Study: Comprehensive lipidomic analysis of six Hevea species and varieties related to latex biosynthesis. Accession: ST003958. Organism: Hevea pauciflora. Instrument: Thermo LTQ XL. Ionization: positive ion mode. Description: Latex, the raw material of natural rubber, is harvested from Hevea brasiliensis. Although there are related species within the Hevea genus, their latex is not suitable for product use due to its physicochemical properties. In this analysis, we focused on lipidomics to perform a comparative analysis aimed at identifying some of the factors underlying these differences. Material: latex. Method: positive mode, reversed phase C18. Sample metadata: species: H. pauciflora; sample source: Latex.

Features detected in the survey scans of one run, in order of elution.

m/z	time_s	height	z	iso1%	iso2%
716.2	1257	7.2e3	-	-	-
1058.8	1257	5.4e3	1	86	-
1035.7	1261	8.1e3	1	61	-
977.7	1261	7.1e3	1	83	-
995.7	1261	6.7e3	-	-	-
1051.7	1261	3.5e3	-	-	-
416.0	1261	2.1e3	-	-	-
297.1	1265	3.2e3	-	-	-
1258.6	1269	8.3e3	-	-	-
629.5	1269	6.3e3	-	-	-
341.1	1273	7.7e3	-	-	-
770.6	1273	5.5e3	-	-	-
331.2	1273	4.2e3	-	-	-
365.3	1277	8.2e3	-	-	-
756.6	1277	8.0e3	-	-	-
675.5	1277	7.6e3	-	-	-
697.6	1277	5.2e3	-	-	-
327.3	1277	4.3e3	-	-	-
221.1	1277	3.5e3	-	-	-
713.3	1277	3.2e3	-	-	-
1001.7	1281	8.4e3	1	68	-
784.7	1281	8.0e3	-	-	-
785.6	1281	7.2e3	-	-	-
761.6	1281	6.4e3	-	-	-
519.2	1281	5.1e3	-	-	-
1031.5	1281	3.4e3	-	-	-
551.5	1285	5.3e3	-	-	-
790.4	1285	4.8e3	1	53	-
591.5	1285	4.1e3	-	-	-
639.2	1285	3.3e3	-	-	-
597.3	1289	2.0e3	-	-	-
219.2	1294	4.4e3	-	-	-
880.7	1302	8.3e3	-	-	-
858.7	1302	6.1e3	-	-	-
281.1	1302	4.8e3	-	-	-
1033.7	1302	4.7e3	-	-	-
1298.4	1302	4.0e3	-	-	-
1260.6	1302	3.2e3	-	-	-
728.5	1306	8.5e3	1	44	-
621.5	1306	7.0e3	-	-	-
763.4	1306	4.6e3	-	-	-
652.6	1306	4.1e3	-	-	-
367.3	1310	7.5e3	-	-	-
401.1	1310	3.4e3	-	-	-
836.3	1314	3.4e3	-	-	-
503.1	1318	5.5e3	-	-	-
813.2	1318	5.1e3	-	-	-
767.3	1322	3.6e3	-	-	-
203.1	1322	2.3e3	-	-	-
926.7	1326	7.6e3	1	89	-
755.6	1326	7.4e3	-	-	-
1079.3	1326	4.0e3	-	-	-
721.6	1326	3.5e3	-	-	-
487.3	1326	3.1e3	-	-	-
903.6	1330	8.2e3	-	-	-
593.6	1330	6.0e3	-	-	-
745.3	1330	5.6e3	-	-	-
710.7	1330	4.2e3	-	-	-
814.2	1330	4.1e3	-	-	-
875.6	1334	7.4e3	-	-	-
833.2	1334	5.4e3	-	-	-
299.1	1334	5.1e3	-	-	-
770.6	1334	4.0e3	-	-	-
1370.4	1338	6.8e3	-	-	-
415.1	1338	3.8e3	-	-	-
596.2	1338	2.5e3	-	-	-
880.7	1343	7.0e3	1	74	-
902.7	1343	6.1e3	-	-	-
231.2	1343	2.2e3	-	-	-
698.2	1347	4.9e3	-	-	-
1278.9	1347	2.2e3	-	-	-
813.7	1351	8.7e3	-	-	-
789.6	1351	5.7e3	-	-	-
974.7	1351	4.1e3	-	-	-
532.4	1351	4.0e3	-	-	-
297.1	1351	3.2e3	-	-	-
579.5	1355	4.1e3	-	-	-
1146.5	1355	2.6e3	-	-	-
221.0	1355	2.5e3	-	-	-
928.3	1355	2.5e3	-	-	-
730.5	1359	7.0e3	-	-	-
666.6	1359	5.0e3	-	-	-
683.6	1359	2.6e3	-	-	-
1080.3	1363	3.5e3	-	-	-
927.2	1367	4.4e3	-	-	-
249.1	1367	3.5e3	-	-	-
791.4	1367	3.2e3	-	-	-
905.2	1367	2.3e3	-	-	-
416.0	1367	1.9e3	-	-	-
596.2	1371	2.8e3	-	-	-
1444.4	1375	7.8e3	-	-	-
687.2	1375	4.0e3	-	-	-
221.1	1375	3.2e3	-	-	-
798.6	1375	2.7e3	-	-	-
429.1	1380	7.6e3	-	-	-
219.2	1380	4.3e3	-	-	-
1260.6	1380	2.9e3	-	-	-
1303.3	1380	2.1e3	-	-	-
808.2	1384	8.4e3	-	-	-
906.3	1384	6.5e3	-	-	-
790.4	1384	5.3e3	-	-	-
789.2	1384	4.4e3	-	-	-
904.7	1388	7.5e3	-	-	-
683.6	1388	3.2e3	-	-	-
415.1	1388	3.0e3	-	-	-
595.2	1392	6.4e3	-	-	-
209.1	1392	3.8e3	-	-	-
331.2	1392	3.6e3	-	-	-
223.1	1409	7.9e3	-	-	-
281.2	1429	3.9e3	-	-	-
349.2	1429	3.9e3	-	-	-
907.7	1437	8.0e3	-	-	-
595.2	1437	6.5e3	-	-	-
809.2	1437	4.6e3	-	-	-
961.7	1437	4.2e3	-	-	-
721.6	1441	8.6e3	-	-	-
754.6	1441	6.9e3	-	-	-
503.1	1441	6.0e3	-	-	-
698.2	1441	6.0e3	-	-	-
927.2	1441	5.2e3	-	-	-
1591.4	1441	4.7e3	1	138	-
737.2	1441	3.6e3	-	-	-
519.2	1445	6.3e3	-	-	-
790.4	1445	5.3e3	-	-	-
921.7	1449	5.3e3	-	-	-
789.2	1449	4.4e3	-	-	-
219.2	1449	4.2e3	-	-	-
1224.9	1449	3.5e3	-	-	-
905.2	1449	3.4e3	-	-	-
1260.6	1449	3.1e3	-	-	-
1067.8	1453	4.2e3	-	-	-
874.7	1453	3.7e3	-	-	-
813.2	1457	6.3e3	-	-	-
851.7	1457	4.7e3	-	-	-
922.7	1461	8.0e3	-	-	-
415.0	1461	4.2e3	-	-	-
928.2	1461	4.0e3	-	-	-
327.2	1470	6.0e3	-	-	-
359.0	1473	7.1e3	-	-	-
429.3	1473	6.7e3	-	-	-
532.4	1473	5.9e3	-	-	-
209.1	1477	6.6e3	-	-	-
790.4	1477	5.7e3	-	-	-
519.2	1477	5.2e3	-	-	-
664.5	1481	7.7e3	-	-	-
1017.8	1485	7.1e3	-	-	-
503.1	1485	6.2e3	-	-	-
790.3	1489	4.2e3	-	-	-
903.7	1493	8.4e3	-	-	-
415.1	1493	5.6e3	-	-	-
503.1	1497	5.4e3	-	-	-
349.2	1497	4.7e3	-	-	-
648.5	1497	3.8e3	-	-	-
728.7	1497	3.5e3	-	-	-
789.2	1501	6.1e3	-	-	-
683.6	1505	7.4e3	-	-	-
1079.3	1505	7.0e3	-	-	-
708.5	1505	5.1e3	-	-	-
875.8	1560	4.6e3	-	-	-
341.1	1594	7.3e3	-	-	-
219.2	1617	7.9e3	-	-	-
209.1	1629	6.4e3	-	-	-
223.1	1637	6.5e3	-	-	-
721.6	1649	7.5e3	-	-	-
664.5	1653	8.6e3	-	-	-
299.1	1653	6.7e3	-	-	-
839.8	1653	6.4e3	-	-	-
862.8	1657	7.8e3	-	-	-
503.1	1657	7.7e3	-	-	-
1026.9	1661	6.9e3	-	-	-
415.1	1665	7.7e3	-	-	-
885.3	1665	7.0e3	-	-	-
1398.4	1673	8.1e3	-	-	-
730.7	1673	6.4e3	-	-	-
790.3	1673	5.0e3	-	-	-
699.6	1677	5.7e3	-	-	-
331.2	1677	5.6e3	-	-	-
219.2	1677	5.3e3	-	-	-
713.3	1677	5.2e3	-	-	-
864.8	1681	7.2e3	-	-	-
890.8	1681	7.0e3	-	-	-
415.1	1685	3.7e3	-	-	-
597.3	1689	5.7e3	-	-	-
687.2	1693	8.0e3	-	-	-
1584.4	1693	7.9e3	-	-	-
349.2	1693	7.8e3	-	-	-
1546.4	1693	6.5e3	-	-	-
892.8	1693	4.4e3	-	-	-
209.1	1697	5.8e3	-	-	-
331.2	1701	7.2e3	-	-	-
532.4	1705	6.0e3	-	-	-
503.1	1709	6.7e3	-	-	-
281.1	1713	6.9e3	-	-	-
297.1	1713	5.3e3	-	-	-
1012.5	1717	4.8e3	-	-	-
445.1	1721	7.9e3	-	-	-
209.1	1721	5.4e3	-	-	-
894.8	1721	5.2e3	-	-	-
1260.4	1725	8.3e3	-	-	-
281.1	1725	7.3e3	-	-	-
401.1	1725	5.8e3	-	-	-
1095.3	1725	5.6e3	-	-	-
596.2	1725	4.6e3	-	-	-
783.4	1725	4.5e3	-	-	-
369.1	1729	5.8e3	-	-	-
221.1	1733	6.9e3	-	-	-
327.3	1733	5.9e3	-	-	-
1374.4	1737	6.3e3	-	-	-
993.4	1737	5.9e3	-	-	-
763.3	1741	6.5e3	-	-	-
519.1	1741	4.6e3	-	-	-
899.9	1750	8.2e3	-	-	-
746.3	1750	7.2e3	-	-	-
1285.4	1750	7.0e3	-	-	-
1032.9	1750	6.3e3	-	-	-
1584.9	1750	6.1e3	-	-	-
1322.4	1750	6.0e3	-	-	-
976.3	1750	5.3e3	-	-	-
813.2	1750	4.3e3	-	-	-
950.9	1754	8.3e3	1	96	-
431.3	1754	5.8e3	-	-	-
1456.9	1758	8.7e3	-	-	-
1031.5	1762	5.1e3	-	-	-
964.9	1766	8.0e3	-	-	-
809.2	1766	5.8e3	-	-	-
209.1	1770	6.4e3	-	-	-
503.1	1770	5.6e3	-	-	-
597.3	1770	4.9e3	-	-	-
1146.6	1770	4.8e3	-	-	-
978.9	1770	3.3e3	-	-	-
1573.9	1778	7.4e3	-	-	-
1005.3	1782	7.7e3	-	-	-
1505.7	1794	3.5e3	-	-	-
1260.6	1798	6.2e3	-	-	-
445.1	1798	5.8e3	-	-	-
1247.1	1798	5.6e3	-	-	-
225.0	1798	4.4e3	-	-	-
1277.2	1798	4.2e3	-	-	-
1096.3	1798	4.2e3	-	-	-
1597.2	1802	5.2e3	-	-	-
519.2	1802	5.0e3	-	-	-
498.2	1802	4.7e3	-	-	-
249.1	1806	7.7e3	-	-	-
327.3	1810	4.0e3	-	-	-
1012.5	1814	5.6e3	-	-	-
790.3	1814	4.4e3	-	-	-
431.3	1814	2.8e3	-	-	-
487.3	1818	6.0e3	-	-	-
1081.3	1818	5.7e3	-	-	-
219.2	1818	4.6e3	-	-	-
783.4	1818	3.3e3	-	-	-
1095.3	1822	5.7e3	-	-	-
429.1	1830	7.8e3	-	-	-
331.2	1830	6.4e3	-	-	-
976.3	1830	6.3e3	-	-	-
1005.3	1835	6.1e3	-	-	-
867.3	1835	3.7e3	-	-	-
498.2	1835	3.6e3	-	-	-
836.3	1839	2.5e3	-	-	-
341.1	1843	8.2e3	-	-	-
597.3	1843	5.8e3	-	-	-
639.2	1843	5.6e3	-	-	-
790.4	1843	5.1e3	-	-	-
532.4	1843	4.6e3	-	-	-
905.2	1847	6.8e3	-	-	-
737.2	1847	3.9e3	-	-	-
705.6	1851	8.5e3	1	52	-
813.2	1851	6.7e3	-	-	-
299.1	1851	5.9e3	-	-	-
401.1	1851	5.8e3	-	-	-
223.1	1854	5.5e3	-	-	-
415.1	1856	2.9e3	-	-	-
1079.3	1862	4.6e3	-	-	-
814.2	1862	3.9e3	-	-	-
768.3	1862	3.1e3	-	-	-
906.2	1862	3.8e3	-	-	-
219.2	1862	3.5e3	-	-	-
413.3	1862	2.6e3	-	-	-
345.1	1864	3.5e3	-	-	-
829.2	1864	2.8e3	-	-	-
341.1	1865	7.5e3	-	-	-
331.2	1865	3.5e3	-	-	-
708.5	1865	2.1e3	-	-	-
281.1	1867	3.0e3	-	-	-
767.3	1868	5.0e3	-	-	-
961.7	1868	4.3e3	-	-	-
884.3	1868	4.1e3	-	-	-
520.2	1868	3.0e3	-	-	-
223.1	1871	4.0e3	-	-	-
341.1	1871	5.7e3	-	-	-
985.7	1872	7.3e3	1	75	-
219.2	1872	3.0e3	-	-	-
226.9	1875	6.4e3	-	-	-
242.9	1878	2.3e3	-	-	-
227.0	1878	6.9e3	-	-	-
1011.5	1878	4.2e3	-	-	-
1146.6	1880	2.5e3	-	-	-
1129.9	1885	7.4e3	-	-	-
359.8	1885	7.0e3	-	-	-
330.8	1885	6.0e3	-	-	-
363.8	1885	6.0e3	-	-	-
663.5	1885	5.4e3	-	-	-
745.3	1885	4.2e3	-	-	-
341.1	1886	5.6e3	-	-	-
379.0	1888	5.5e3	-	-	-
415.1	1891	4.8e3	-	-	-
219.2	1893	3.1e3	-	-	-
281.1	1895	4.3e3	-	-	-
341.1	1899	6.1e3	-	-	-
1259.6	1903	2.4e3	-	-	-
219.2	1904	3.1e3	-	-	-
209.1	1904	2.1e3	-	-	-
341.1	1910	5.3e3	-	-	-
1146.6	1910	3.1e3	-	-	-
415.1	1914	4.4e3	-	-	-
203.1	1914	2.1e3	-	-	-
209.3	1915	1.4e3	-	-	-
519.2	1916	4.3e3	-	-	-
281.1	1918	3.4e3	-	-	-
221.1	1918	3.1e3	-	-	-
503.1	1918	2.8e3	-	-	-
223.1	1919	3.4e3	-	-	-
341.1	1923	5.5e3	-	-	-
209.0	1923	2.2e3	-	-	-
429.1	1926	4.6e3	-	-	-
359.0	1927	3.6e3	-	-	-
221.0	1927	2.7e3	-	-	-
401.1	1928	3.3e3	-	-	-
244.2	1928	1.4e3	-	-	-
341.1	1929	4.9e3	-	-	-
503.1	1929	4.0e3	-	-	-
219.2	1929	3.0e3	-	-	-
288.9	1930	3.5e3	-	-	-
281.1	1934	3.7e3	-	-	-
221.0	1937	2.7e3	-	-	-
341.1	1937	5.2e3	-	-	-
221.1	1939	2.6e3	-	-	-
1303.2	1940	2.2e3	-	-	-
503.1	1942	2.9e3	-	-	-
1163.7	1947	2.2e3	-	-	-
341.1	1950	4.0e3	-	-	-
281.1	1952	2.1e3	-	-	-
350.9	1954	3.2e3	-	-	-
503.1	1955	2.8e3	-	-	-
221.0	1955	2.5e3	-	-	-
281.1	1961	2.8e3	-	-	-
359.0	1962	4.3e3	-	-	-
221.0	1963	3.3e3	-	-	-
341.1	1965	4.6e3	-	-	-
223.1	1966	2.0e3	-	-	-
282.9	1967	3.0e3	-	-	-
401.1	1967	2.3e3	-	-	-
219.1	1968	1.8e3	-	-	-
288.9	1970	2.3e3	-	-	-
282.9	1971	3.3e3	-	-	-
1146.6	1972	2.9e3	-	-	-
255.9	1973	4.2e3	-	-	-
341.1	1976	6.0e3	-	-	-
223.1	1977	1.9e3	-	-	-
299.1	1977	4.4e3	-	-	-
221.1	1979	2.6e3	-	-	-
401.1	1980	2.2e3	-	-	-
359.0	1984	3.8e3	-	-	-
503.1	1984	3.8e3	-	-	-
341.1	1986	3.3e3	-	-	-
282.9	1987	3.8e3	-	-	-
221.1	1988	3.3e3	-	-	-
341.1	1993	3.2e3	-	-	-
221.0	1995	2.5e3	-	-	-
299.1	1996	5.8e3	-	-	-
203.1	2009	1.7e3	-	-	-
255.9	2009	3.8e3	-	-	-
281.0	2011	3.5e3	-	-	-
1146.6	2013	2.9e3	-	-	-
219.2	2014	1.8e3	-	-	-
223.1	2015	1.8e3	-	-	-
341.1	2016	4.4e3	-	-	-
221.1	2018	3.8e3	-	-	-
341.1	2023	3.7e3	-	-	-
341.1	2026	3.7e3	-	-	-
282.9	2030	3.2e3	-	-	-
281.1	2031	2.6e3	-	-	-
503.1	2033	2.7e3	-	-	-
1303.2	2041	2.1e3	-	-	-
503.1	2043	2.5e3	-	-	-
1181.1	2046	2.1e3	-	-	-
281.1	2047	3.1e3	-	-	-
355.1	2048	6.8e3	-	-	-
1129.9	2049	5.6e3	-	-	-
221.1	2049	3.1e3	-	-	-
341.1	2050	3.4e3	-	-	-
359.0	2061	3.2e3	-	-	-
341.1	2063	4.7e3	-	-	-
503.1	2064	3.8e3	-	-	-
269.9	2071	1.6e3	-	-	-
359.0	2074	3.4e3	-	-	-
223.1	2080	2.5e3	-	-	-
503.1	2081	3.7e3	-	-	-
316.0	2081	1.5e3	-	-	-
503.1	2093	2.6e3	-	-	-
1181.1	2095	2.4e3	-	-	-
